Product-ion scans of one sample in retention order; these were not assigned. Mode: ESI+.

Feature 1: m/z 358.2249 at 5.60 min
mz: [156.0637, 161.0993, 144.0002, 182.0596, 279.2579, 263.0809, 235.1229, 261.2149, 349.2126, 239.1597]
intensity: [100.0, 87.9, 57.4, 55.6, 50.9, 50.0, 47.2, 47.2, 45.4, 43.5]

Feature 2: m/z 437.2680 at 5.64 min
mz: [437.2704, 403.0606, 321.2017, 265.3132, 350.9742, 159.1473, 203.1537, 227.0024, 406.0793, 267.2133]
intensity: [100.0, 27.8, 24.4, 23.0, 22.6, 21.3, 19.6, 19.6, 19.1, 17.8]

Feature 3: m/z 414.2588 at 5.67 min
mz: [264.3170, 119.1063, 133.0835, 323.0518, 277.1762, 113.0748, 230.1411, 97.0465, 344.9482, 273.1909]
intensity: [100.0, 83.1, 62.9, 60.5, 44.4, 43.6, 43.6, 42.7, 42.7, 41.9]

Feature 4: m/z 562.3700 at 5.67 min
mz: [283.0660, 284.0682, 265.0550, 562.3669, 299.3205, 344.9630, 302.0818, 393.0020, 116.0982, 321.1839]
intensity: [100.0, 13.9, 12.7, 10.1, 8.1, 8.1, 7.7, 7.7, 7.5, 7.5]

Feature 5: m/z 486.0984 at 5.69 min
mz: [207.1472, 410.9108, 150.0806, 431.0354, 427.0232, 208.1496, 484.1010, 243.0757, 350.9444, 429.0316]
intensity: [100.0, 60.1, 46.0, 34.2, 31.6, 28.1, 26.8, 25.4, 25.0, 24.1]

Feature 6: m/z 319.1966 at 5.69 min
mz: [209.1840, 262.2292, 114.8725, 251.9721, 301.2486, 121.1228, 191.0001, 68.8794, 171.1653, 289.9593]
intensity: [100.0, 32.4, 27.1, 25.1, 25.1, 24.6, 23.7, 23.2, 23.2, 23.2]

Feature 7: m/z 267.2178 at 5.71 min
mz: [99.0012, 105.0810, 213.9639, 140.1049, 201.1118, 151.0776, 102.9495, 154.9889, 147.0786, 182.0462]
intensity: [100.0, 25.7, 25.7, 25.2, 23.8, 23.3, 20.8, 20.8, 19.8, 19.3]

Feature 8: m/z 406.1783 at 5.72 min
mz: [207.1489, 122.0783, 205.1296, 351.1051, 321.1161, 178.1517, 189.0657, 205.1684, 219.1543, 314.9645]
intensity: [100.0, 33.9, 29.7, 27.0, 22.7, 16.1, 15.8, 15.5, 15.1, 15.1]

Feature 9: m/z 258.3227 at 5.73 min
mz: [198.9605, 187.1275, 252.9968, 100.9718, 133.1130, 98.9895, 136.9470, 154.9691, 209.9908, 116.0767]
intensity: [100.0, 94.0, 77.4, 66.7, 64.3, 63.1, 63.1, 59.5, 56.0, 54.8]

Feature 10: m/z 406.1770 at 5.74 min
mz: [207.1495, 205.1302, 349.1143, 297.9171, 234.0346, 353.9525, 333.1980, 243.1719, 232.8455, 327.6694]
intensity: [100.0, 34.9, 26.5, 23.6, 20.0, 20.0, 19.6, 19.3, 18.2, 18.2]

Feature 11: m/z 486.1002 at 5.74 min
mz: [207.1483, 484.1146, 486.1044, 430.0331, 427.0427, 484.0793, 276.1797, 395.2267, 197.0831, 256.9187]
intensity: [100.0, 77.4, 57.0, 54.2, 52.8, 40.1, 39.4, 38.7, 36.6, 36.6]

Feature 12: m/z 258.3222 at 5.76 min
mz: [111.0646, 115.0347, 189.1177, 191.0713, 133.0916, 131.1036, 133.1169, 196.9435, 234.9886, 256.2492]
intensity: [100.0, 90.0, 86.7, 83.3, 80.0, 78.3, 75.0, 75.0, 75.0, 68.3]

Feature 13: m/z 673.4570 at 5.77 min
mz: [259.2485, 239.2170, 215.2130, 229.2391, 145.1267, 479.0357, 103.0707, 120.1085, 349.3029, 437.2690]
intensity: [100.0, 97.9, 82.1, 79.0, 73.7, 60.0, 56.8, 54.7, 53.7, 53.7]

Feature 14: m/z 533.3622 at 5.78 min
mz: [533.3595, 171.1415, 111.0332, 339.1429, 507.2735, 261.0830, 193.1158, 215.2177, 327.1580, 207.1507]
intensity: [100.0, 20.3, 17.9, 17.9, 17.2, 16.5, 16.1, 16.1, 15.5, 14.8]

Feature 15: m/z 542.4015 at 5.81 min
mz: [264.3103, 265.3130, 262.2937, 359.9770, 378.2859, 252.9272, 341.0076, 367.2301, 441.9593, 257.2794]
intensity: [100.0, 24.0, 16.5, 16.2, 14.4, 13.7, 12.4, 11.7, 11.7, 11.2]

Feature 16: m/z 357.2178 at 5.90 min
mz: [276.1743, 311.1194, 277.1847, 275.1717, 211.1086, 131.0239, 267.1612, 150.1213, 228.0953, 243.9454]
intensity: [100.0, 51.1, 43.6, 38.8, 36.2, 35.1, 34.0, 30.9, 30.3, 29.2]

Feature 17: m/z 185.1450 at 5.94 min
mz: [126.9894, 98.9768, 60.9745, 136.9657, 119.9776, 102.0004, 118.9877, 116.9921, 156.9951, 171.9291]
intensity: [100.0, 56.7, 48.5, 47.4, 46.4, 45.4, 44.3, 39.2, 38.1, 35.1]

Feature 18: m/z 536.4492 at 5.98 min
mz: [536.4518, 104.1226, 533.3678, 534.3649, 179.1413, 323.1342, 453.0711, 132.1220, 376.2215, 119.1050]
intensity: [100.0, 53.7, 49.9, 26.3, 14.2, 13.7, 13.7, 12.4, 12.4, 11.9]

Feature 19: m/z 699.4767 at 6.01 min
mz: [699.4683, 437.2697, 100.0956, 524.7758, 539.3112, 554.0779, 188.1799, 584.8641, 358.7243, 696.5521]
intensity: [100.0, 58.6, 12.6, 11.9, 11.9, 11.6, 11.4, 11.4, 11.1, 10.9]

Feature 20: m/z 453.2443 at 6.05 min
mz: [104.1230, 184.1048, 125.0193, 247.9221, 156.0563, 310.9925, 351.9145, 397.3187, 411.9726, 346.2469]
intensity: [100.0, 54.7, 33.5, 26.1, 25.6, 24.6, 24.1, 22.7, 22.2, 21.2]

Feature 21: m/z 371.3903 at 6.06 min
mz: [268.3077, 269.3138, 168.0675, 213.9115, 295.9175, 175.0147, 187.1792, 127.0580, 182.0650, 153.0793]
intensity: [100.0, 38.8, 19.4, 19.4, 19.4, 18.7, 18.7, 18.0, 17.0, 16.0]

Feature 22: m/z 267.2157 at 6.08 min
mz: [99.0005, 136.0494, 202.1195, 240.9916, 136.9540, 179.0800, 191.1156, 193.9936, 135.1015, 213.0768]
intensity: [100.0, 45.5, 40.9, 40.2, 37.9, 34.8, 34.1, 33.3, 32.6, 32.6]

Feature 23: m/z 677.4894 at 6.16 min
mz: [261.2672, 353.3236, 163.0867, 243.2520, 675.4703, 121.1221, 677.4916, 145.0731, 177.1948, 135.1385]
intensity: [100.0, 64.5, 64.0, 61.8, 48.0, 47.1, 43.6, 36.5, 36.5, 34.7]

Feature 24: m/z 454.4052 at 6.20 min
mz: [104.1230, 184.1010, 454.4036, 311.2983, 223.1306, 297.6767, 305.1616, 341.2833, 237.1569, 185.1098]
intensity: [100.0, 57.1, 45.8, 41.4, 28.1, 26.1, 25.6, 25.6, 24.6, 24.1]

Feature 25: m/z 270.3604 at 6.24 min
mz: [195.9698, 98.9979, 109.0828, 58.9157, 159.0769, 230.9631, 119.1028, 140.9379, 189.1614, 187.0703]
intensity: [100.0, 78.5, 75.4, 73.8, 73.8, 73.8, 70.8, 70.8, 67.7, 66.2]

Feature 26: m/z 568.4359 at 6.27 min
mz: [184.1048, 507.3341, 104.1239, 508.3365, 270.0220, 392.3235, 242.9391, 464.2566, 193.1490, 213.1436]
intensity: [100.0, 26.2, 20.8, 20.5, 14.8, 14.5, 14.0, 13.7, 13.4, 13.4]

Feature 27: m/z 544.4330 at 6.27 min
mz: [184.1026, 252.1806, 145.0771, 249.1459, 271.1713, 175.1438, 335.2503, 185.1060, 326.8952, 165.1182]
intensity: [100.0, 21.6, 20.5, 19.4, 19.0, 18.3, 17.9, 17.6, 17.2, 16.8]

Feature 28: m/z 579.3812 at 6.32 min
mz: [353.3233, 357.9745, 382.9030, 164.1095, 293.1267, 317.1726, 163.0987, 261.2631, 371.2575, 448.9961]
intensity: [100.0, 68.7, 65.0, 62.6, 61.4, 60.3, 57.8, 56.6, 55.4, 55.4]

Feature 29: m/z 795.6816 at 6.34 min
mz: [795.6749, 623.4459, 457.3135, 671.7400, 425.3387, 648.5280, 430.3699, 541.1293, 573.1062, 668.3731]
intensity: [100.0, 13.3, 13.0, 12.7, 11.2, 11.2, 10.9, 10.9, 10.9, 10.9]

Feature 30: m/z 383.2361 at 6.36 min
mz: [228.0944, 221.1556, 181.1518, 173.1606, 295.1682, 302.1953, 367.2559, 99.0747, 381.2779, 133.0870]
intensity: [100.0, 74.4, 59.5, 43.1, 37.4, 36.9, 36.4, 33.3, 33.3, 32.8]

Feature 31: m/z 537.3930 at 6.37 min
mz: [537.3932, 104.1236, 535.3795, 49.0418, 317.1939, 409.3467, 224.9498, 442.1266, 383.9865, 405.7905]
intensity: [100.0, 41.0, 32.5, 23.9, 22.4, 19.8, 19.4, 18.7, 18.3, 18.3]

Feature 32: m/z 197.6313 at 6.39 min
mz: [156.1049, 147.0954, 138.0908, 138.9774, 186.1159, 156.9969, 165.1128, 150.0920, 146.0930, 175.0015]
intensity: [100.0, 57.0, 46.9, 43.5, 43.5, 41.1, 34.8, 31.4, 29.5, 26.6]

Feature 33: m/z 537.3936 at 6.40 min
mz: [537.3957, 535.3823, 104.1262, 175.1279, 535.5319, 124.1092, 328.9316, 209.9504, 419.7456, 132.1235]
intensity: [100.0, 22.6, 21.3, 15.5, 14.2, 13.6, 13.6, 13.4, 13.4, 13.1]

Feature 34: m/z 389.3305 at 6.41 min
mz: [333.2379, 137.1171, 263.1260, 179.1386, 249.1836, 113.0769, 166.1454, 276.1664, 279.1946, 45.0293]
intensity: [100.0, 90.8, 87.1, 83.4, 83.4, 81.5, 81.5, 81.5, 77.8, 75.9]

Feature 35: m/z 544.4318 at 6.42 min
mz: [184.1036, 104.1232, 505.3118, 291.2520, 434.8825, 301.1933, 475.8867, 284.1655, 104.1384, 430.9895]
intensity: [100.0, 78.4, 45.7, 35.2, 34.0, 32.7, 32.1, 31.5, 30.2, 28.4]

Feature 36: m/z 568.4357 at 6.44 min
mz: [184.1031, 104.1231, 565.4714, 185.1082, 265.1835, 339.1685, 239.1166, 164.9366, 313.2993, 565.5358]
intensity: [100.0, 29.8, 27.9, 23.4, 21.1, 20.4, 19.6, 18.9, 18.9, 18.9]

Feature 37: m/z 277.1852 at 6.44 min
mz: [149.0472, 234.9867, 156.0624, 224.1653, 221.1596, 117.0459, 140.1638, 119.0354, 97.0452, 131.0249]
intensity: [100.0, 56.7, 51.1, 47.8, 36.5, 29.8, 29.2, 28.7, 28.1, 28.1]

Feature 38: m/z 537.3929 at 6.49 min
mz: [537.3964, 311.1188, 104.1327, 277.1782, 276.3351, 320.9984, 262.2937, 132.1243, 354.3195, 535.3594]
intensity: [100.0, 5.6, 5.5, 5.1, 4.8, 4.8, 4.6, 4.5, 4.3, 4.3]

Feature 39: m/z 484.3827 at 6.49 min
mz: [184.1065, 313.3285, 99.0003, 299.3411, 319.2711, 407.2513, 423.2925, 82.1181, 106.0684, 366.8754]
intensity: [100.0, 93.8, 86.6, 80.4, 67.0, 64.9, 59.8, 54.6, 50.5, 50.5]

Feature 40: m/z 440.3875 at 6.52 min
mz: [266.3272, 284.3416, 173.1099, 226.0826, 285.3530, 266.1568, 306.1324, 151.1767, 213.0768, 239.0427]
intensity: [100.0, 35.7, 24.1, 22.3, 19.6, 16.5, 16.1, 15.8, 15.8, 15.8]

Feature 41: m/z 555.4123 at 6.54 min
mz: [289.2026, 313.3243, 239.2790, 298.0614, 491.9734, 450.1356, 466.0811, 101.0738, 185.1450, 255.1638]
intensity: [100.0, 36.4, 32.8, 15.7, 15.4, 14.8, 14.8, 14.6, 14.6, 14.6]

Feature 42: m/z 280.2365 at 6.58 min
mz: [224.1648, 150.1109, 195.1243, 280.2381, 225.1658, 149.0475, 118.9380, 136.9528, 138.1492, 219.9742]
intensity: [100.0, 21.1, 20.7, 20.6, 19.2, 18.4, 17.9, 11.2, 10.5, 10.5]

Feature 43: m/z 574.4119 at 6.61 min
mz: [389.3674, 445.3415, 446.3574, 505.4404, 279.2412, 504.4254, 148.0070, 263.1680, 455.3746, 206.2321]
intensity: [100.0, 93.7, 51.8, 46.9, 37.8, 37.8, 37.1, 36.4, 36.4, 35.0]

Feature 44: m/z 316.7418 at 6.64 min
mz: [104.1252, 269.7035, 158.0639, 296.1082, 130.9236, 269.1102, 268.1924, 111.1422, 253.9189, 240.1550]
intensity: [100.0, 78.7, 64.7, 63.1, 44.3, 42.6, 41.8, 41.0, 40.2, 39.4]

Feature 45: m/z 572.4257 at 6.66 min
mz: [445.3436, 104.1244, 504.4216, 184.1031, 446.3486, 505.4385, 185.1051, 133.1283, 103.9497, 168.1475]
intensity: [100.0, 65.6, 55.8, 41.3, 32.4, 24.1, 16.7, 16.2, 15.2, 15.0]

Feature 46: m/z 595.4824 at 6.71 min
mz: [595.4841, 288.9703, 535.3724, 336.7242, 445.3468, 104.1249, 271.1221, 255.0620, 269.7212, 465.4153]
intensity: [100.0, 16.4, 12.1, 11.9, 11.9, 11.5, 11.3, 11.1, 10.9, 10.9]

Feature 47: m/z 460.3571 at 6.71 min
mz: [417.3059, 419.3229, 230.1725, 460.3586, 100.1275, 286.2548, 337.3261, 177.0213, 279.1780, 270.2004]
intensity: [100.0, 55.0, 49.7, 46.1, 40.8, 38.7, 38.2, 34.0, 27.8, 26.7]

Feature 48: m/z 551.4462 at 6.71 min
mz: [551.4490, 104.1242, 445.3445, 508.3993, 482.4383, 185.1477, 548.4697, 314.1737, 337.2257, 130.9919]
intensity: [100.0, 19.0, 12.0, 11.8, 11.2, 9.8, 9.0, 8.7, 8.7, 8.5]

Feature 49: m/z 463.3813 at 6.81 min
mz: [463.3750, 292.3420, 423.3006, 448.4272, 337.2034, 104.1190, 375.2799, 218.1159, 272.2084, 193.0750]
intensity: [100.0, 12.9, 11.5, 10.8, 9.5, 9.3, 9.2, 9.0, 9.0, 8.3]

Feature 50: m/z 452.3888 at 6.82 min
mz: [280.3458, 281.3491, 298.3594, 405.2962, 271.2139, 163.1012, 169.0572, 253.8174, 201.1134, 275.1254]
intensity: [100.0, 37.3, 20.7, 18.4, 15.2, 15.0, 15.0, 14.4, 13.4, 12.9]

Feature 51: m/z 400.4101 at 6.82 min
mz: [372.9700, 97.0818, 206.1664, 318.9262, 144.1318, 383.2730, 105.0918, 278.2708, 279.0317, 211.0015]
intensity: [100.0, 89.9, 88.2, 86.5, 79.6, 79.6, 78.0, 78.0, 76.3, 71.2]

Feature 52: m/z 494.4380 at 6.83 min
mz: [184.1037, 313.3268, 104.1229, 179.1013, 323.7144, 239.2744, 132.1289, 389.3761, 431.3175, 97.0092]
intensity: [100.0, 70.5, 61.1, 42.3, 40.9, 38.3, 37.6, 36.2, 35.6, 34.2]

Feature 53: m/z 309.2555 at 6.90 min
mz: [191.1211, 152.0663, 201.1162, 284.9612, 129.0898, 152.0381, 96.9622, 97.9821, 109.0807, 202.9438]
intensity: [100.0, 93.2, 91.5, 89.8, 88.1, 88.1, 83.1, 79.6, 79.6, 79.6]

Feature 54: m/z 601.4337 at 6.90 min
mz: [341.3610, 342.3669, 155.0359, 332.2877, 347.2848, 241.1121, 375.0178, 253.2058, 265.0733, 156.0388]
intensity: [100.0, 51.9, 32.6, 19.8, 14.8, 12.8, 12.8, 12.6, 12.6, 11.9]

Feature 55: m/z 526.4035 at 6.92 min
mz: [341.3615, 524.4839, 342.3656, 155.0348, 184.1039, 354.3631, 124.1492, 186.9586, 242.2973, 484.4310]
intensity: [100.0, 20.9, 19.3, 15.4, 15.0, 14.3, 12.1, 11.9, 11.7, 11.7]

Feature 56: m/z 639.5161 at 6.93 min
mz: [639.5162, 309.2188, 610.5248, 365.1892, 361.0692, 411.3224, 348.1718, 346.3358, 422.8915, 583.3416]
intensity: [100.0, 41.5, 38.4, 37.8, 37.2, 36.6, 34.8, 31.7, 31.7, 31.1]

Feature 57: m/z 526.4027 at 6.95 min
mz: [341.3621, 184.1045, 342.3699, 173.0494, 430.9068, 197.1194, 354.3577, 110.8780, 219.1866, 293.2255]
intensity: [100.0, 34.5, 23.9, 15.6, 13.6, 12.6, 12.4, 11.9, 11.5, 11.5]

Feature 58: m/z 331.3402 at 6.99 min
mz: [111.0688, 266.2347, 170.1278, 121.1162, 322.1834, 136.9506, 241.1090, 123.1001, 147.0038, 217.1639]
intensity: [100.0, 94.9, 91.5, 88.1, 88.1, 86.4, 86.4, 83.0, 83.0, 83.0]

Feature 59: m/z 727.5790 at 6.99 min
mz: [727.5828, 365.2758, 300.9377, 333.2415, 420.6595, 538.0268, 377.2336, 408.3566, 497.0725, 592.3879]
intensity: [100.0, 20.5, 18.3, 18.3, 17.9, 17.9, 17.2, 16.8, 16.1, 16.1]

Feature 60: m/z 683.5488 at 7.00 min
mz: [683.5491, 639.3961, 612.8851, 390.3154, 268.9143, 303.2036, 351.2278, 214.1357, 538.2659, 139.1359]
intensity: [100.0, 11.9, 10.2, 10.0, 9.2, 9.2, 9.2, 8.8, 8.8, 8.6]

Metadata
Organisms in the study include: Acropora, Porites
Acquired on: maXis
This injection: setting: Malden island; method: maXis qTOF positive mode; transect sample: C; material: coral or algae tissue disc; extract: 70% methanol
Project: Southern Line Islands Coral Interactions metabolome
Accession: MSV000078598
